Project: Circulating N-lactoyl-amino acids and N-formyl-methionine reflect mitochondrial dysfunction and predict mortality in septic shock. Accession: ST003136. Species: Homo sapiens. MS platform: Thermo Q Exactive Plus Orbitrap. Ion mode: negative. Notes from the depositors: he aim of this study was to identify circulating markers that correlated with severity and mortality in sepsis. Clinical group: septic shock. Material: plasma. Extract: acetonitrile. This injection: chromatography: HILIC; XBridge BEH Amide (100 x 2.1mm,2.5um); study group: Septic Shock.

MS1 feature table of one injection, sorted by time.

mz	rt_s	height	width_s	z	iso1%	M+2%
330.092	97	3.7e5	3	-	-	-
201.150	97	3.6e5	5	-	-	-
127.051	97	3.5e5	3	-	-	-
109.041	97	2.9e5	7	-	-	-
233.067	97	2.9e5	3	-	-	-
787.597	97	2.7e5	6	-	-	-
173.118	97	2.7e5	8	-	-	-
81.022	97	2.6e5	3	-	-	-
169.049	97	2.5e5	3	-	-	-
241.145	97	2.4e5	6	-	-	-
185.044	97	2.4e5	3	-	-	-
275.150	97	2.3e5	6	-	-	-
861.550	97	2.2e5	3	-	-	-
217.108	97	2.0e5	12	-	-	-
255.160	97	1.9e5	7	-	-	-
124.015	97	1.8e5	3	-	-	-
177.092	97	1.8e5	7	-	-	-
139.051	97	1.8e5	5	-	-	-
181.087	97	1.8e5	15	-	-	-
271.155	97	1.6e5	7	-	-	-
131.046	97	1.6e5	3	-	-	-
243.160	97	1.5e5	7	-	-	-
247.585	97	1.5e5	8	-	-	-
299.223	97	1.5e5	6	-	-	-
461.368	97	1.4e5	5	-	-	-
285.171	97	1.3e5	7	-	-	-
122.036	97	1.2e5	6	-	-	-
277.129	97	1.0e5	5	-	-	-
195.066	97	1.0e5	14	-	-	-
297.171	97	9.2e4	7	-	-	-
329.234	97	8.9e4	12	-	-	-
297.135	97	7.9e4	11	-	-	-
245.103	97	7.3e4	9	-	-	-
287.223	97	6.3e4	9	-	-	-
182.046	98	7.5e5	9	-	-	-
134.895	98	5.6e5	26	-	-	-
255.088	98	3.0e5	22	-	-	-
249.008	98	2.8e5	13	-	-	-
314.097	98	2.7e5	5	-	-	-
300.120	98	2.3e5	5	-	-	-
85.030	98	2.1e5	9	-	-	-
136.892	98	1.8e5	26	-	-	-
199.134	98	1.7e5	7	-	-	-
165.056	98	1.6e5	7	-	-	-
203.103	98	8.6e4	4	-	-	-
285.098	98	5.7e4	12	-	-	-
434.142	99	4.2e5	5	-	-	-
222.114	99	4.0e5	5	-	-	-
263.129	99	2.4e5	6	-	-	-
493.047	99	2.0e5	6	-	-	-
479.031	99	1.9e5	5	-	-	-
626.347	99	1.5e5	5	-	-	-
358.076	99	1.5e5	4	-	-	-
481.027	99	1.3e5	5	-	-	-
495.043	99	1.2e5	5	-	-	-
125.036	99	1.2e5	8	-	-	-
229.071	99	1.1e5	5	-	-	-
183.030	99	7.8e4	5	-	-	-
129.092	100	8.5e5	14	1	9	-
157.051	100	7.1e5	19	-	-	-
141.092	100	6.4e5	17	-	-	-
177.041	100	5.0e5	11	-	-	-
113.036	100	3.1e5	13	-	-	-
565.363	100	2.3e5	5	-	-	-
221.585	100	2.1e5	5	-	-	-
600.285	100	1.8e5	5	-	-	-
423.098	100	1.6e5	9	-	-	-
111.009	100	1.4e5	19	-	-	-
129.006	100	1.3e5	5	-	-	-
819.553	100	8.7e4	11	1	55	-
297.125	100	7.4e4	6	-	-	-
253.135	100	5.8e4	5	-	-	-
128.072	100	5.3e4	20	-	-	-
602.347	101	4.1e5	5	1	29	-
452.193	101	2.5e5	9	1	24	-
563.347	101	2.5e5	5	-	-	-
329.650	101	2.1e5	5	2	34	-
299.639	101	2.1e5	5	-	-	-
213.086	101	2.0e5	5	-	-	-
129.106	101	1.4e5	7	-	-	-
568.362	101	1.3e5	6	-	-	-
584.357	101	5.7e4	5	-	-	-
236.971	101	5.3e4	18	-	-	-
112.052	101	5.3e4	29	-	-	-
585.353	101	5.2e4	6	-	-	-
88.004	101	3.3e4	20	-	-	-
524.279	102	3.7e5	6	-	-	-
512.250	102	3.0e5	5	-	-	-
561.331	102	2.9e5	4	-	-	-
556.326	102	2.5e5	5	-	-	-
583.338	102	6.1e4	5	-	-	-
122.025	102	4.5e4	22	-	-	-
480.310	104	4.8e5	6	1	27	-
557.321	104	4.6e5	6	1	28	-
255.631	104	4.1e5	5	2	24	-
500.279	104	3.5e5	5	1	25	-
467.067	104	1.5e5	5	-	-	-
328.162	104	1.3e5	5	-	-	-
540.331	104	1.1e5	5	-	-	-
624.388	104	1.1e5	5	-	-	-
